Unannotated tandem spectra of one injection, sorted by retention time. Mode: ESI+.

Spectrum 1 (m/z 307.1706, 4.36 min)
strong (>30%): 136.078 138.094 164.073
medium (5-30%): 124.078 152.073 166.089 182.084 184.100 289.159
weak (<5%): 96.082 126.093 170.084

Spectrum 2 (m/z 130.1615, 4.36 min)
strong (>30%): 88.113 130.161
medium (5-30%): 57.071 74.025 74.098 87.005
weak (<5%): 78.000 84.046 84.082 85.066 113.966

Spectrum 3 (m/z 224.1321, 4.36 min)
strong (>30%): 93.071 165.057 224.132
medium (5-30%): 58.066 60.082 79.055 91.056 95.051 119.051 121.067
weak (<5%): 53.040 77.040 105.046 113.965 141.961 155.977 177.959 200.976

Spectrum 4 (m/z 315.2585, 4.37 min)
strong (>30%): 69.071 121.103 133.067 139.114 203.131 259.194
medium (5-30%): 55.055 57.071 67.055 79.055 81.071 93.071 95.087 97.066 97.103 107.087 157.126 184.089

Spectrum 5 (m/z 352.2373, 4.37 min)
strong (>30%): 124.077 136.078 138.093 164.073 182.084 307.171
medium (5-30%): 59.050 101.062 113.061 121.030 152.073 166.089 168.067 179.037 184.100 274.096 289.160 310.209

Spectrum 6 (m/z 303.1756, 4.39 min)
strong (>30%): 180.105
medium (5-30%): 96.082 120.083 121.091 124.078 138.094 303.173

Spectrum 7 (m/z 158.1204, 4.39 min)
strong (>30%): 56.051 86.098 112.114
medium (5-30%): 55.936 69.071 70.066 72.938 90.949 102.057 128.953 130.125 135.948 146.964 158.120
weak (<5%): 88.970 89.941 107.952 130.067

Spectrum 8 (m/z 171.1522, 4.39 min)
strong (>30%): 72.046 89.072 171.152
medium (5-30%): 55.055 69.071 83.087 89.941 93.071 100.113 111.082 125.098 130.969 148.979
weak (<5%): 86.098 107.952 125.964

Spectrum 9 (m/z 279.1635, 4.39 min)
strong (>30%): 149.026
medium (5-30%): 120.083 201.050 219.060
weak (<5%): 57.071 81.071 121.030 124.088 173.054 204.046

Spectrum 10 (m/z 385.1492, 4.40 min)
strong (>30%): 180.105 303.175
medium (5-30%): 120.083 124.078 138.094
weak (<5%): 96.082 121.091

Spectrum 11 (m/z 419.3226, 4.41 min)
strong (>30%): 57.071 71.087 85.103 149.026
medium (5-30%): 127.150

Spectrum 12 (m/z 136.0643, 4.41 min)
strong (>30%): 136.064
medium (5-30%): 91.056 118.067
weak (<5%): 60.904 94.042 108.994 119.037 119.051

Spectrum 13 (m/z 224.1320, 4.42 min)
strong (>30%): 93.071 165.057 224.132
medium (5-30%): 58.066 60.082 79.055 91.056 95.051 113.966 119.052 121.067 155.977
weak (<5%): 77.040 103.056 105.047 141.961 159.972 200.976

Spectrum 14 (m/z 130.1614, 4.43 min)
strong (>30%): 88.113 130.161
medium (5-30%): 57.071 74.025 74.098 87.006
weak (<5%): 78.000 84.046 84.082 85.066 86.098 102.093 113.966

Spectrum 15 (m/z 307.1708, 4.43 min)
strong (>30%): 124.078 136.078 138.094 164.073 182.084
medium (5-30%): 126.093 152.073 166.089 184.100
weak (<5%): 81.059 104.058 135.125 189.182

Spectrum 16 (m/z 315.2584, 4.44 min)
strong (>30%): 121.103 139.114 203.131 259.194
medium (5-30%): 55.055 57.071 69.071 79.055 81.071 83.051 93.071 95.087 97.066 97.103 107.087 149.098 157.125 185.121

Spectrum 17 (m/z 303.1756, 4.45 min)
strong (>30%): 124.078 180.105
medium (5-30%): 120.083 121.091 138.094 303.174
weak (<5%): 96.082 110.098 134.099

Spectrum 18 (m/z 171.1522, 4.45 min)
strong (>30%): 72.046 83.087 89.072 171.152
medium (5-30%): 55.055 89.941 111.082 130.969 148.979
weak (<5%): 88.909 93.072 100.114 107.952

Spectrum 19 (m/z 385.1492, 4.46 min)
strong (>30%): 180.105 303.175
medium (5-30%): 120.083 124.078 138.094
weak (<5%): 121.091

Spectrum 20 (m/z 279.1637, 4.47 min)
strong (>30%): 149.026
medium (5-30%): 201.049 219.060
weak (<5%): 57.071 204.047

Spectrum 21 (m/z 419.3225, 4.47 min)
strong (>30%): 57.071 71.087 85.103 149.026
medium (5-30%): 127.150
weak (<5%): 293.817

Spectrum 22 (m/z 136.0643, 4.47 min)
strong (>30%): 136.064
medium (5-30%): 91.056 118.067 119.037
weak (<5%): 94.041 119.051 123.047 125.085

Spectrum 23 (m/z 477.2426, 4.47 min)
strong (>30%): 244.101 290.107 307.133 352.156
medium (5-30%): 180.105 184.078 246.116 254.085 272.096
weak (<5%): 99.057 127.052 158.099 162.095 187.104 254.998 303.175 463.800 464.172

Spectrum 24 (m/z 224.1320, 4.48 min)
strong (>30%): 93.071 165.057 224.132
medium (5-30%): 58.066 60.082 73.066 79.055 91.056 95.051 119.051 121.067 155.977 200.976
weak (<5%): 59.050 77.039 113.966 131.109 159.972

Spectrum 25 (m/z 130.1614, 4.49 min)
strong (>30%): 88.113 130.161
medium (5-30%): 57.071 74.025 74.098 87.005
weak (<5%): 84.046 84.082 86.098 113.966

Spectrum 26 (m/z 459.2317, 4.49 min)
strong (>30%): 180.105 303.175
medium (5-30%): 124.078 138.093 157.064 334.143
weak (<5%): 120.083 139.053 244.102 290.108 303.140

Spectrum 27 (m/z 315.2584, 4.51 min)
strong (>30%): 69.071 81.071 121.103 139.114 203.131 259.195
medium (5-30%): 55.055 67.056 79.055 93.071 95.087 97.066 97.103 107.087 111.118 131.088 149.098 185.120

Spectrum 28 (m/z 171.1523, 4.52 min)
strong (>30%): 72.046 83.087 89.072 171.152
medium (5-30%): 55.055 89.941 100.114 111.082 125.098 130.968 148.980
weak (<5%): 54.936 93.072 95.087 107.952 142.149

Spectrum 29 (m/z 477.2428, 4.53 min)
strong (>30%): 244.101 290.107 307.134 352.156
medium (5-30%): 180.105 184.079 246.117 272.095
weak (<5%): 230.085 240.048 254.086 289.124

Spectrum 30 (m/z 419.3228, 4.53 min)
strong (>30%): 57.071 71.087 85.103 149.026
medium (5-30%): 127.150 167.037
weak (<5%): 61.078 86.098 121.103 161.961

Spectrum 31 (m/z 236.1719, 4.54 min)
strong (>30%): 56.051 104.072 236.170
medium (5-30%): 54.965 86.098 105.075 133.106 135.086 171.122

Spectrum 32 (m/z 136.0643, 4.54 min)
strong (>30%): 136.064
medium (5-30%): 91.056 118.067 119.038
weak (<5%): 95.940 119.051

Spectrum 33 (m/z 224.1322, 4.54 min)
strong (>30%): 93.071 165.057 224.132
medium (5-30%): 58.066 60.082 73.066 77.040 79.055 91.056 95.051 119.051 121.067
weak (<5%): 105.046 113.965 141.961 155.977 159.972 200.975

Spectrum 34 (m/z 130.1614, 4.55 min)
strong (>30%): 88.113 130.161
medium (5-30%): 57.071 74.025 74.098 87.005
weak (<5%): 78.000 84.046 84.082 85.066 86.098

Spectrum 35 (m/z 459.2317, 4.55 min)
strong (>30%): 180.105 303.175
medium (5-30%): 124.078 157.063
weak (<5%): 97.041 120.082 138.094 139.052 244.101 290.107 334.145

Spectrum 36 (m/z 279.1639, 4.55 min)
strong (>30%): 149.026
medium (5-30%): 57.071 201.050 219.060
weak (<5%): 121.030 173.055 204.047

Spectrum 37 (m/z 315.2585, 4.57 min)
strong (>30%): 81.071 121.103 133.067 139.114 203.131 259.195
medium (5-30%): 55.055 67.056 69.035 69.071 79.055 93.071 95.087 97.067 97.103 107.087 149.099 157.125

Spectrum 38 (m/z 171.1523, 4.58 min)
strong (>30%): 72.046 89.072 171.152
medium (5-30%): 55.055 83.087 89.942 100.114 111.082 130.968 148.980
weak (<5%): 93.071 107.087 119.926 133.083

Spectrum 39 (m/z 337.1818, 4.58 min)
strong (>30%): 136.078 164.073 182.084
medium (5-30%): 96.082 124.078 161.057 235.131

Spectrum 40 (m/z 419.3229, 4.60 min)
strong (>30%): 57.071 71.087 85.103 149.026
medium (5-30%): 121.030 127.151

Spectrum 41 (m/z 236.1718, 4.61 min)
strong (>30%): 56.051 104.072 236.171
medium (5-30%): 57.035 74.061 86.098 87.101 105.075 114.895 133.107 135.086 159.848 171.122 202.030

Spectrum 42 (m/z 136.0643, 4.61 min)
strong (>30%): 136.064
medium (5-30%): 91.056 118.067 119.037
weak (<5%): 119.051

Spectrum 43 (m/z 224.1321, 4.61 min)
strong (>30%): 93.071 165.057 224.132
medium (5-30%): 58.066 60.082 77.040 79.055 91.056 95.051 113.965 119.051 121.067
weak (<5%): 73.066 105.047 141.961 155.977 159.972 200.976

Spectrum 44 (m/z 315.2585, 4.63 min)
strong (>30%): 81.071 93.071 121.103 139.114 203.131 259.195
medium (5-30%): 55.055 57.071 67.055 69.071 79.055 95.087 97.066 97.103 133.067 169.088 259.707 269.104

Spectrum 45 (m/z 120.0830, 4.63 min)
strong (>30%): 103.056 120.083
medium (5-30%): 93.071
weak (<5%): 91.056

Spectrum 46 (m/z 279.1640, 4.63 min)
strong (>30%): 149.026
medium (5-30%): 57.071 201.050 219.061
weak (<5%): 121.030 173.054 204.047

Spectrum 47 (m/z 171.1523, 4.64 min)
strong (>30%): 72.046 89.072 171.152
medium (5-30%): 55.055 83.087 100.114 148.980
weak (<5%): 89.942 93.072 107.087 128.142 142.149

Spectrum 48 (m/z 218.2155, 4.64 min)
strong (>30%): 218.215
medium (5-30%): 57.071 70.066 88.077 102.093 106.088 200.204
weak (<5%): 71.087 201.116

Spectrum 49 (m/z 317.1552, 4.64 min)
strong (>30%): 148.078 166.089 194.084
medium (5-30%): 106.067 107.074 120.083 132.083 134.062 135.070 271.148 299.145
weak (<5%): 57.072 248.777 294.989 317.157

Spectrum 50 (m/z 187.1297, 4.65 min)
strong (>30%): 55.936 88.023 118.969 119.977
medium (5-30%): 55.055 74.954 81.071 83.087 90.949 95.087 109.067 116.953 117.961 123.082 128.953 163.943 181.953 187.129

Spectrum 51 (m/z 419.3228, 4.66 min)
strong (>30%): 57.071 71.087 85.103 149.026
medium (5-30%): 127.150
weak (<5%): 121.030 132.933 356.989

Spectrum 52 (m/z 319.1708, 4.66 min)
strong (>30%): 148.078 166.089 194.084
medium (5-30%): 106.067 124.078 134.062 135.070 273.164 301.159 319.171
weak (<5%): 120.083 132.083 136.078 149.086 176.074 291.175

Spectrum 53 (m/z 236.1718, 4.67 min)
strong (>30%): 56.051 104.072 236.170
medium (5-30%): 86.098 87.101 105.075 107.054 133.106 135.086 171.123
weak (<5%): 77.043

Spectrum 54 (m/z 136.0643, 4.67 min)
strong (>30%): 136.064
medium (5-30%): 91.056 118.067 119.037
weak (<5%): 58.042 73.003 119.051

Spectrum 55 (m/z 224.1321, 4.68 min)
strong (>30%): 93.071 165.057 224.132
medium (5-30%): 58.066 60.082 79.056 91.056 95.050 113.965 119.051 121.067
weak (<5%): 77.040 105.046 114.950 141.961 155.977 159.971 200.975

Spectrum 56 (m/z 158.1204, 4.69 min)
strong (>30%): 56.051 86.098 112.114
medium (5-30%): 55.936 69.071 70.066 72.938 95.087 102.057 128.953 130.067 130.125 135.948 158.120
weak (<5%): 89.941 90.949 107.952 146.963

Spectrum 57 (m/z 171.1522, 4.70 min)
strong (>30%): 72.046 89.072 171.152
medium (5-30%): 55.055 83.087 100.114 111.082 148.979
weak (<5%): 93.071 125.098 130.968

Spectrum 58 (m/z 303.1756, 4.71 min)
strong (>30%): 180.105
medium (5-30%): 120.083 124.078 138.094 303.176
weak (<5%): 95.877 96.082 121.091 134.098 162.093

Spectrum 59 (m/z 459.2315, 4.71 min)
strong (>30%): 180.105 303.175
medium (5-30%): 120.083 124.078 138.094 334.144
weak (<5%): 65.993 84.046 139.052 187.090 298.779 346.955 438.793

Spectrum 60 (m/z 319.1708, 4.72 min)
strong (>30%): 148.078 166.089 194.085
medium (5-30%): 106.067 124.078 134.062 135.070 176.073 273.164 301.158 319.171
weak (<5%): 108.083 120.083 132.083 149.086 150.094 231.152 291.177

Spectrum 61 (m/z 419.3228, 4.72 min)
strong (>30%): 57.071 71.087 85.103 149.026
weak (<5%): 127.150 324.985

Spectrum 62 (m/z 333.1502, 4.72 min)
strong (>30%): 226.077 241.101 283.112 301.123
medium (5-30%): 55.019 69.071 81.071 121.103 139.114 198.082 203.131 212.097 213.105 227.122 229.101 240.093 255.117 259.195

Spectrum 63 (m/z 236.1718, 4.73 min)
strong (>30%): 56.051 104.072 236.171
medium (5-30%): 57.035 86.098 105.075 133.106 135.086 171.123 191.948

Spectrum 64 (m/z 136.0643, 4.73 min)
strong (>30%): 136.064
medium (5-30%): 91.056 118.067 119.037
weak (<5%): 104.017 119.051

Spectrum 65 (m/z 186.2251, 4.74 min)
strong (>30%): 186.225
medium (5-30%): 57.071 130.161
weak (<5%): 55.935 59.025 59.942 74.097 81.100 88.928 100.969 116.953 118.969 119.977 128.953 146.964 151.909 163.943

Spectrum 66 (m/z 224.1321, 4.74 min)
strong (>30%): 93.071 165.057 224.132
medium (5-30%): 58.066 60.082 79.056 91.056 95.051 113.966 119.051 121.067
weak (<5%): 77.040 103.056 105.046 141.961 155.977 159.972 200.976

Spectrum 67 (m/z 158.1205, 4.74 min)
strong (>30%): 56.051 86.098 112.114
medium (5-30%): 55.936 69.071 70.066 72.938 102.057 128.953 130.125 146.964 158.120
weak (<5%): 55.055 88.970 130.067 135.947

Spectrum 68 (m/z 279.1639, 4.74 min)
strong (>30%): 149.026
medium (5-30%): 57.071 201.049 219.061
weak (<5%): 121.030 124.089 173.055

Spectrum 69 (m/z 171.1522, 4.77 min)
strong (>30%): 72.046 89.072 171.152
medium (5-30%): 55.055 83.087 89.941 100.113 148.979
weak (<5%): 102.072 107.087 130.968

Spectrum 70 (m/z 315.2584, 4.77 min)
strong (>30%): 69.071 121.103 139.114 203.131 259.194
medium (5-30%): 55.055 67.055 79.055 81.071 93.071 95.087 97.066 97.103 107.087 111.119 133.067 149.098 185.120

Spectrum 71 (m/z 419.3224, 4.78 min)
strong (>30%): 57.071 71.087 85.102 149.026
weak (<5%): 121.030 127.150

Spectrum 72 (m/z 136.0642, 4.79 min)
strong (>30%): 136.064
medium (5-30%): 91.056 118.067 119.037
weak (<5%): 63.030 94.066

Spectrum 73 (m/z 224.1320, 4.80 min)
strong (>30%): 93.071 165.057 224.132
medium (5-30%): 58.066 60.082 79.055 91.056 95.051 113.966 119.051 121.067
weak (<5%): 73.066 77.040 103.056 141.961 155.977 159.972 200.976

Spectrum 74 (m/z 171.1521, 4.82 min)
strong (>30%): 72.046 89.072 171.152
medium (5-30%): 55.055 83.087 89.941 125.099 130.969 148.979
weak (<5%): 100.114 111.082

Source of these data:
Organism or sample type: Mus musculus
Instrument: Q Exactive
Title: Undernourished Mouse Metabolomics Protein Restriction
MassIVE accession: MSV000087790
